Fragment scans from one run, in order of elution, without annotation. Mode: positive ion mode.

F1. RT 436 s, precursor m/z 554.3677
strong (>30%): 554.3726
medium (5-30%): 111.1024 115.0837 117.0869 191.1538 278.1213 294.0430 339.2102 368.8958 447.3073 448.3058 505.3192 535.0164 552.3918

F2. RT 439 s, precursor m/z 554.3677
strong (>30%): 554.3728
medium (5-30%): 145.0968 209.0759 271.1416 314.2815 340.3118 343.7249 398.9512 425.0159 429.1669 447.2787 545.3645 551.8670 552.0483

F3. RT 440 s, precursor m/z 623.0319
strong (>30%): 477.9878 540.0043 558.0148 623.0292
medium (5-30%): 289.9387 331.9547 393.9700 413.9716 415.9721 455.9877 457.9821 475.9937 478.9838 541.0078

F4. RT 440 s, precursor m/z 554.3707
strong (>30%): 117.0882 554.3757
medium (5-30%): 121.0614 156.0043 209.0821 279.1588 284.2686 292.0907 341.3262 397.2059 437.1262 491.0382 498.3322 552.3674

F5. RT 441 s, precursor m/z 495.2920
strong (>30%): 167.0663 185.0786 495.2934
medium (5-30%): 139.0759 173.1345 186.0815 193.0532 235.1560 239.1392 287.0395 373.2310 420.9850 436.2581 493.2777

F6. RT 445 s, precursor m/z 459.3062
strong (>30%): 459.3093
medium (5-30%): 121.1051 144.0916 207.0020 238.0661 411.0624 411.3104 427.9091
weak (<5%): 169.0595 229.1549 266.1932 309.0069 337.2138 419.2060

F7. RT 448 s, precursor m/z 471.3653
strong (>30%): 165.0857 181.1158
medium (5-30%): 137.0570 138.0733 166.0859 167.1105 182.1149 311.2919 325.2292 326.2472 420.2351 468.4341
weak (<5%): 265.9608 469.4456

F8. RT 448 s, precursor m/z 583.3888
strong (>30%): 583.3880
medium (5-30%): 133.0864 176.1374 313.1982 331.2074 393.9644 558.0157
weak (<5%): 163.1050 244.0930 429.1955 447.2896 448.3032 563.3701 581.2302

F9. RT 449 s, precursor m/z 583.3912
strong (>30%): 583.3895
medium (5-30%): 354.6950 558.0167
weak (<5%): 175.1340 291.2013 294.1228 296.9334 331.2088 357.7801 475.9790 487.2921 506.3355 561.3821 581.4592

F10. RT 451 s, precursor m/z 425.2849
strong (>30%): 425.2858
medium (5-30%): 105.0666 137.0473 181.1204 197.0759 208.8419 221.0146 223.1053 251.1227 382.2900 383.2103 397.2240 409.1051 423.2664

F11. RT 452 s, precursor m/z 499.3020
strong (>30%): 499.3012
medium (5-30%): 165.0876 181.1174 236.1270 253.1750 423.2775
weak (<5%): 134.0773 166.0917 219.2195 226.9578 238.1473 254.1825 388.2559 444.2181

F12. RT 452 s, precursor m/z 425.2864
strong (>30%): 425.2830
medium (5-30%): 115.9826 121.1098 135.0775 155.0689 167.1187 197.0727 199.0730 217.0752 303.0821 335.1515 349.0016 408.4024 423.2719

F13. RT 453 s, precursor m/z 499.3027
strong (>30%): 499.3033
medium (5-30%): 127.0381 150.1262 153.0035 165.0886 181.1202 182.1292 197.0800 208.1351 236.1296 253.1718 325.2319
weak (<5%): 226.1773 439.1652

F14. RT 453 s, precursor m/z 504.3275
strong (>30%): 504.3210
medium (5-30%): 135.1171 179.0638 181.1178 193.0879 197.0766 208.1284 253.1763 290.1715 335.1430 388.2338 393.2054 444.3111 502.3138

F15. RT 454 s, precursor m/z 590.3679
strong (>30%): 530.3441 590.3630
medium (5-30%): 234.1514 235.1416 262.1449 315.2089 321.2535 402.2121 418.2186 469.1998 474.2773 479.2349 504.3283 588.3438

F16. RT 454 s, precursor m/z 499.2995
strong (>30%): 499.3007
medium (5-30%): 165.0504 181.1209 190.1197 193.1563 236.1243 248.1720 283.2644 326.1618 390.1942 456.9983
weak (<5%): 197.0789 311.3139 446.2594

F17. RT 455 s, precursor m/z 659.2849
strong (>30%): 659.2833
medium (5-30%): 95.0843 151.1493 185.1145 209.1072 267.1199 268.0839 323.1767 416.2471 418.2189 504.3471 522.1364 639.3143 657.4304

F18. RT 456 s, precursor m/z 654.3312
strong (>30%): 337.0153 393.0840 525.1723 581.2395 582.2445 637.3229
medium (5-30%): 258.1855 259.1572 260.1654 312.2836 321.2430 389.2830 472.2376 594.4421

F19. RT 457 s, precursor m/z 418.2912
strong (>30%): 418.2964
medium (5-30%): 151.0817 155.0640 167.0341 207.0252 253.1228 306.1768 306.7976 309.0640 339.2461
weak (<5%): 359.2544 416.4809

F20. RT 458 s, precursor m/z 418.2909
strong (>30%): 418.2898
medium (5-30%): 135.9762 157.0607 178.1281 194.0075 306.1646 306.1895 306.9919 307.1635 347.0736 400.1549
weak (<5%): 271.0135 361.2144 364.0769

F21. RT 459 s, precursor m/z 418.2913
strong (>30%): 418.2917
medium (5-30%): 97.0935 173.1339 234.1217 251.1056 304.1457 306.1758 307.1649 362.2346
weak (<5%): 121.0977 206.1142 233.1835 256.3055 305.1535

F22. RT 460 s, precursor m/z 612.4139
strong (>30%): 612.4130
medium (5-30%): 175.1368 200.8750 205.0833 217.1779 228.0806 236.1293 255.1695 290.1322 389.2499 396.0846 423.0343 447.2926 468.2828

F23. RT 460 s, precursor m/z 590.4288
strong (>30%): 117.0900 175.1306 216.1416 234.1446 242.1470 261.1349 294.1166 309.2267 418.2063 530.3488 531.3396 571.0022 588.3511 588.4110

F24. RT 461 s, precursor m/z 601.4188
strong (>30%): 115.0705 117.0916 157.1234 233.1805 313.2016 314.2039 371.2380 389.2519 430.2747 447.2888 505.3342 563.3815
medium (5-30%): 177.1078 270.1397

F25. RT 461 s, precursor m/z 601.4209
strong (>30%): 117.0881 233.1744 239.0894 331.2102 389.2463 390.2446 447.2855 505.3290 506.3432 543.3927 563.3676
medium (5-30%): 113.0049 491.2804 521.4037

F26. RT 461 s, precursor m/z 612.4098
strong (>30%): 612.4143
medium (5-30%): 117.0893 157.1271 354.2270 506.3317
weak (<5%): 216.1298 221.1058 234.1689 322.2077 389.2518 447.2856 447.3169 505.3522 563.3828

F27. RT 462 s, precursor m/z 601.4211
strong (>30%): 117.0914 387.2345 447.2990 505.3310 521.3863 522.3987 543.3756
medium (5-30%): 221.0788 231.1597 353.2322 371.2335 375.0214 389.2498 505.3768

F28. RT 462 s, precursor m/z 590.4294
strong (>30%): 99.0807 108.0825 115.0692 117.0939 175.1277 234.1532 234.1781 235.1776 262.1361 313.2108 588.3574
medium (5-30%): 280.1517 367.2678 531.3601

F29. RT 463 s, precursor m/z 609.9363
strong (>30%): 211.1357 221.0922 255.1670 259.0859 262.1566 313.1624 331.2017 435.1988 447.2836 466.3557 518.2239 548.3871 549.3571 608.3800

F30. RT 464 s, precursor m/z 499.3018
strong (>30%): 499.3034
medium (5-30%): 335.2163
weak (<5%): 105.0568 111.0395 178.1216 206.9616 223.1017 330.1592 336.2224 337.2225 368.7961 387.2175 443.2909 497.2742

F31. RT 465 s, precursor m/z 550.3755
strong (>30%): 217.1194 235.1298 258.1460 276.1586 299.0658 378.2317 550.3826
medium (5-30%): 233.1336 259.1450 277.1642 322.1635 379.2213 434.2951 495.0159

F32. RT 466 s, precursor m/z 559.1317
strong (>30%): 559.1309
medium (5-30%): 152.0791 228.0372 244.8998 267.9910 268.9737 282.0474 301.1338 302.0526 309.2042 341.8842 357.0722 544.2147 555.2117

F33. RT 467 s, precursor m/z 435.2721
strong (>30%): 435.2656
medium (5-30%): 127.0730 180.9814 242.1166 242.8508 257.2200 283.9553 284.1342 304.1450 318.8379 323.1440 324.1522 379.2142 405.2659

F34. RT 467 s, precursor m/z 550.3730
strong (>30%): 207.1464 235.1333 258.1501 276.1580 379.2367 434.2914
medium (5-30%): 140.0679 161.0919 161.1285 172.1109 217.1194 233.1899 236.1351 322.1677

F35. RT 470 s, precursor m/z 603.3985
strong (>30%): 603.3936
medium (5-30%): 159.1224 179.1051 183.0508 223.1418 252.1851 325.2065 331.1902 345.1738 409.2838 430.9541 477.4968 543.3787 601.3848

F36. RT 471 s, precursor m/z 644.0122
strong (>30%): 641.4294 641.9410 642.4440
medium (5-30%): 215.0740 218.1244 250.9484 322.3029 354.2438 384.2250 486.1416 529.3459 602.0300 641.3582 641.8759

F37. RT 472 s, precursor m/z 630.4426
strong (>30%): 117.0871 175.1375 308.1472 313.1935 331.2071 371.2423 389.2495 422.2517 447.2986 505.3464 621.4050
medium (5-30%): 233.1787 503.3086 563.3855

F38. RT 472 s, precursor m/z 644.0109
strong (>30%): 641.4315 641.9368
medium (5-30%): 493.2539 521.1776 640.8146 642.4390
weak (<5%): 111.1125 184.8835 387.1938 391.2999 524.3463 525.0613 582.3558 640.1464

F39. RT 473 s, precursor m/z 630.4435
strong (>30%): 175.1302 389.2509 447.2915 505.3367 563.3684
medium (5-30%): 117.0886 157.1225 371.2364 430.2817 448.3264 449.3029 503.3102 572.3918 621.4263

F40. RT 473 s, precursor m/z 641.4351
strong (>30%): 641.4338
medium (5-30%): 117.0906 563.3794
weak (<5%): 155.0197 157.1183 161.1350 186.1265 217.9809 239.0901 331.2273 381.2654 448.2971 516.6888 568.4459

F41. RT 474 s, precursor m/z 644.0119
strong (>30%): 641.4316 641.9375 642.4374
medium (5-30%): 171.0162 332.2906 391.3105 641.4954 642.5083 644.0155
weak (<5%): 163.0355 232.1052 263.1231 335.2820 347.2385

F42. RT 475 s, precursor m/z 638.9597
strong (>30%): 157.0953 223.9360 316.1537 331.2104 369.2101 389.2503 503.3259 505.3337 506.3429 554.4013 576.4002 581.3279 598.0522 636.4305

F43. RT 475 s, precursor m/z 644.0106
strong (>30%): 641.4342 641.9354 642.4404
medium (5-30%): 98.9935 233.0776
weak (<5%): 107.9649 184.8847 213.0690 264.1022 308.1293 353.2377 561.9999 640.5872 640.6443

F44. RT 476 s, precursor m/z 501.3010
strong (>30%): 97.0983 167.9949 168.9736 184.8911 444.3230 457.2749 463.3249 499.2823
medium (5-30%): 166.0493 171.0138 321.1125

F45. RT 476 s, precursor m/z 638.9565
strong (>30%): 115.0744 127.0805 224.1376 279.1514 307.1635 328.9559 335.1818 389.2428 405.7981 447.3007 505.3346 536.3766 581.2980 637.4174

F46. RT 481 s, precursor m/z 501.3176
strong (>30%): 501.3181
weak (<5%): 120.9878 139.0291 169.0822 182.0517 184.8861 198.9949 326.0658 335.1252 392.1913 397.1984 430.3154 456.3480 499.3465

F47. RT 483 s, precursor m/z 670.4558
strong (>30%): 670.4551
medium (5-30%): 389.2475 563.3694 622.0220 623.0350 667.4408
weak (<5%): 178.0935 256.1510 293.0975 309.0074 336.3189 357.2240 575.4988 667.5650

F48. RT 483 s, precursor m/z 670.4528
strong (>30%): 670.4532
medium (5-30%): 186.1219 204.0638 352.3030 505.3327 551.4589 621.4140 622.0261
weak (<5%): 189.0897 258.8487 293.1728 309.2670 487.3214 506.3331

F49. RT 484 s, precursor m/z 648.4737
strong (>30%): 157.1217 175.1361 233.1705 367.2684 456.2895 568.4064 590.4056 646.4288
medium (5-30%): 117.0543 118.0908 131.0703 137.1033 301.1270 401.2159

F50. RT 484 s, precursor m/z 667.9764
strong (>30%): 175.1302 622.0291
medium (5-30%): 186.1267 313.2199 351.3051 389.2596 429.2749 429.6877 505.3137 521.3307 606.3589 624.0433 665.3829 665.5677

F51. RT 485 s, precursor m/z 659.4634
strong (>30%): 115.0730 389.2516 447.3011 448.2984 505.3335 563.3736
medium (5-30%): 117.0896 133.0967 175.1393 233.1750 337.3332 543.3814 621.4126 622.4261

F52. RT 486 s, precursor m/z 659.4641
strong (>30%): 175.1301 447.2918 505.3414 621.4197
medium (5-30%): 101.0923 233.1740 292.2177 331.1997 389.2516 445.2777 506.3405 656.4282 657.3932 659.4585

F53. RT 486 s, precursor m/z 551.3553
strong (>30%): 185.0790 551.3495
medium (5-30%): 139.0738 140.0845 197.0866 218.1018 225.0771 227.0799 267.0734 304.1128 319.1797 439.2312 492.3434 549.3302

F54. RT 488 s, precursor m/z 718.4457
strong (>30%): 598.4045 716.4170 718.4490
medium (5-30%): 194.9955 292.1486 306.1644 352.1830 357.1618 547.3072 578.5344 606.3209 657.4185 658.4229 659.4030

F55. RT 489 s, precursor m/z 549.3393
strong (>30%): 437.2136 549.3436
medium (5-30%): 139.0737 167.0674 181.0850 183.0628 185.0742 197.1253 266.0499 325.0879 438.2177 439.2181 489.3221 491.3289

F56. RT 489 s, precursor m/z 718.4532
strong (>30%): 334.1703 718.4479
medium (5-30%): 143.0896 237.1153 260.1656 314.1355 316.1493 448.8715 546.2979 551.3412 562.4937 598.4165 658.4058 716.4461

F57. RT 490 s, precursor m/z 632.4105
strong (>30%): 572.3922 632.4175
medium (5-30%): 119.0797 185.0799 205.0701 209.0844 216.1352 218.1507 290.1338 304.1584 305.1465 404.1961 482.9134 574.3064

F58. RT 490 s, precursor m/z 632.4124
strong (>30%): 141.0514 183.0611 200.0907 233.1408 262.1494 269.1043 290.1445 344.2055 368.2752 460.2712 520.2844 572.3333 572.3926 630.3932

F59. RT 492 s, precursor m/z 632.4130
strong (>30%): 632.4081
medium (5-30%): 211.0983 244.1307 245.1272 264.1462 280.1533 290.1385 293.1664 308.1510 520.2856 521.2845 572.3921 573.3913 630.4005

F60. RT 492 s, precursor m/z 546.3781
strong (>30%): 543.4258 546.3777
medium (5-30%): 123.1189 137.0605 139.0709 199.0971 305.1857 376.1665 377.2496 432.2188 434.2491 489.3304 544.3596 544.4202

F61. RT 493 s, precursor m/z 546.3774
strong (>30%): 546.3703
medium (5-30%): 135.0779 147.0392 183.0651 201.0692 360.1745 432.2362 433.2071 433.2463 434.2352 490.3258 543.4241 544.3621 544.4268

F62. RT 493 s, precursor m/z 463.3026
strong (>30%): 463.3024
medium (5-30%): 139.0358 141.0510 141.1356 157.0536 159.0589 176.1336 183.0636 325.7931 351.1784 374.1657 383.8217 403.2769 405.2957

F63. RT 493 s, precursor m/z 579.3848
strong (>30%): 467.2585 577.3657 579.3805
medium (5-30%): 139.0566 174.0741 188.1226 250.1423 255.1309 449.2463 455.8183 465.2472 466.2473 468.2679 513.7776

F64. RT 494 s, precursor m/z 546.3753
strong (>30%): 546.3735
medium (5-30%): 147.1201 179.1060 183.0663 201.0723 227.9854 241.1262 247.0936 432.2459 434.2534 435.2574 488.2919 490.3154 544.3514

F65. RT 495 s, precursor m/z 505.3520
strong (>30%): 503.3358 505.3520
medium (5-30%): 141.0435 177.0515 275.0156 277.1095 281.0932 347.1672 391.2092 393.2115 394.1979 394.2740 503.2893 503.3784

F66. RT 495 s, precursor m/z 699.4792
strong (>30%): 699.4882
medium (5-30%): 157.1164 175.1439 246.1769 262.8373 271.1325 331.2162 334.1693 399.2601 418.3036 440.3392 563.3708 600.5160 697.3436

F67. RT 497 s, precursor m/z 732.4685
strong (>30%): 181.1677 260.1675 261.1687 262.7584 288.1604 289.1631 306.1759 355.8076 429.2529 560.3475 561.3223 672.4457 673.3903 673.4616

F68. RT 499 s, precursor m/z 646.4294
strong (>30%): 646.4220
medium (5-30%): 121.0101 207.1000 216.1003 223.0920 234.1469 262.1438 280.1486 362.1525 474.2799 534.3034 586.4069 587.3729 644.4006

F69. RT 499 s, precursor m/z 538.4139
strong (>30%): 181.1213 208.1296 236.1259
medium (5-30%): 111.1179 150.1250 151.0384 163.1085 174.0885 179.0674 192.8718 206.1160 235.1067 237.1218 423.1227

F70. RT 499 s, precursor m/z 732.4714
strong (>30%): 732.4668
medium (5-30%): 261.1690 302.8276 306.1691 307.1753 324.1829 366.1880 559.3377 560.3270 569.1897 671.4445 672.4370 673.4507 728.4924

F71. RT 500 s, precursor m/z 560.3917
strong (>30%): 448.2730 560.4001
medium (5-30%): 177.0901 179.0676 181.1214 207.1372 236.1297 336.1300 388.2465 446.2496 449.2713 558.3843
weak (<5%): 276.1116 500.3903

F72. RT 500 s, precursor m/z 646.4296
strong (>30%): 234.1467 644.4142 646.4208
medium (5-30%): 223.0928 243.1219 278.1341 280.1486 312.1678 474.2780 477.3290 532.2827 534.3098 584.3810 586.4164

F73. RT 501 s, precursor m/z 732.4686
strong (>30%): 306.1685 672.4435 732.4680
medium (5-30%): 260.1643 288.1588 409.2009 560.3226 561.3165 612.4343 672.4958 728.4751 728.9987 729.5163 730.4473

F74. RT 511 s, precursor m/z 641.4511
strong (>30%): 477.3178
medium (5-30%): 205.1696 251.0912 251.1369 263.1230 271.1741 303.8293 317.1828 371.2036 392.2931 477.2686 478.3252 572.4022 641.4524

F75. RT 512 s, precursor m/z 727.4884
strong (>30%): 137.1318 222.9729 261.1154 275.1363 308.1649 316.1859 339.1632 343.2014 379.2306 388.2499 419.2870 478.3196 491.3393 551.3656

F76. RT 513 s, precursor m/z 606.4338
strong (>30%): 217.1255 235.1330 258.1501 276.1550 322.1653 336.1720 364.1755
medium (5-30%): 177.0910 190.1237 277.1612 294.1693 382.1653 434.2928 494.3206

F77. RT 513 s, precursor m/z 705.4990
strong (>30%): 453.2232 579.3578 705.4998
medium (5-30%): 98.0679 193.0858 251.0495 261.9055 303.1406 327.0847 337.1138 417.2404 501.3238 580.3646 703.4983

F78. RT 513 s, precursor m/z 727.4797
strong (>30%): 173.0791 727.4844
medium (5-30%): 109.0970 111.1051 135.9199 189.0847 261.1368 272.2015 311.1166 338.1043 343.2185 462.6992 477.3360 555.3354

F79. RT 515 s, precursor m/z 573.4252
strong (>30%): 573.4203
medium (5-30%): 149.1301 169.9931 177.0891 179.1180 196.0990 197.0808 225.1439 236.0901 241.0694 267.1509 332.2231 461.3179 484.3783

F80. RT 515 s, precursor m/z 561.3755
strong (>30%): 197.0461 237.1086 449.2502 451.2524 559.4354
medium (5-30%): 121.0655 123.1155 175.1320 181.1214 185.1121 223.0567 250.0984 389.2155 559.5004

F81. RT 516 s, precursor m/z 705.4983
strong (>30%): 327.0722 328.0799 453.2193 454.2214 579.3554 580.3599
medium (5-30%): 115.0763 191.1780 205.1267 251.0520 316.7883 442.3023 702.5044 703.4471

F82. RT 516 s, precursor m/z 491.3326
strong (>30%): 379.2087 491.3352
medium (5-30%): 140.9588 266.0792 273.7930 274.7928 321.1128 322.0859 361.9247 377.1802 380.1518 380.2119 443.3705 489.3220

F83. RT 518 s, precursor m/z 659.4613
strong (>30%): 600.4460 659.4637
medium (5-30%): 193.0847 221.0784 238.0781 239.0899 366.0485 381.2781 417.3008 445.2629 465.3360 547.3340 577.4574 599.4346

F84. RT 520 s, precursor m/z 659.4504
strong (>30%): 223.1412 239.0910 269.1484 577.4610 599.4362 659.4517
medium (5-30%): 175.0743 193.0846 335.1945 353.2144 381.2743 443.3299 465.3438 487.3109

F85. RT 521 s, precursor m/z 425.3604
strong (>30%): 425.3568
medium (5-30%): 97.1011 114.0917 127.9694 133.0730 149.0379 171.0814 191.1060 282.3238 375.6522
weak (<5%): 123.1163 202.1659 315.7892 369.2718

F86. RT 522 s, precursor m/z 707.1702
strong (>30%): 579.3586 705.4973 707.1710
medium (5-30%): 299.0661 327.0773 341.0147 343.0123 355.0694 356.0599 357.0647 430.0838 453.2175 454.2154 580.3574

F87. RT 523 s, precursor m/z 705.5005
strong (>30%): 327.0705 453.1701 453.2079 579.3237 580.3442
medium (5-30%): 251.0429 297.0942 327.0283 355.0322 377.1614 418.2285 453.1310 454.1483 454.2301

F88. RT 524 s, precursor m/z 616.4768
strong (>30%): 104.0671 111.0829 162.9052 177.0915 211.0569 214.0802 222.1329 272.1987 304.1894 345.2256 346.2245 393.9793 540.0016 613.3981

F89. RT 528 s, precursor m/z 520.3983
strong (>30%): 250.1493
medium (5-30%): 149.0980 163.1065 190.1209 191.1066 208.1359 209.1119 209.1302 232.1354 251.1532 278.1407 296.1553 408.2829
weak (<5%): 181.1247

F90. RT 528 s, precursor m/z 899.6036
strong (>30%): 219.1729 899.5910
medium (5-30%): 220.1781 226.0937 259.1597 639.4106
weak (<5%): 326.2020 360.1740 388.1814 406.1863 444.1990 537.3274 599.5106 785.5151

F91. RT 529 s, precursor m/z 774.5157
strong (>30%): 714.4833 774.5103
medium (5-30%): 175.1432 260.1568 313.1929 316.1469 331.1726 334.1599 357.1172 360.2150 369.2023 602.3722 662.3831 772.4911

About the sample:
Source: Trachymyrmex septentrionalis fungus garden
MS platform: maXis
Study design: Fungus garden extracts from Trachymyrmex septentrionalis ant colonies were profiled by LC-MS/MS to test an ion identity networking workflow. The design is observational across colonies, with methanol blanks and a standard mix.
Latitude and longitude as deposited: 34.92 N, 79.35 W
Extract: dichloromethane-methanol 2:1
Method: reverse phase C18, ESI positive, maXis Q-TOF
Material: fungus garden
Title: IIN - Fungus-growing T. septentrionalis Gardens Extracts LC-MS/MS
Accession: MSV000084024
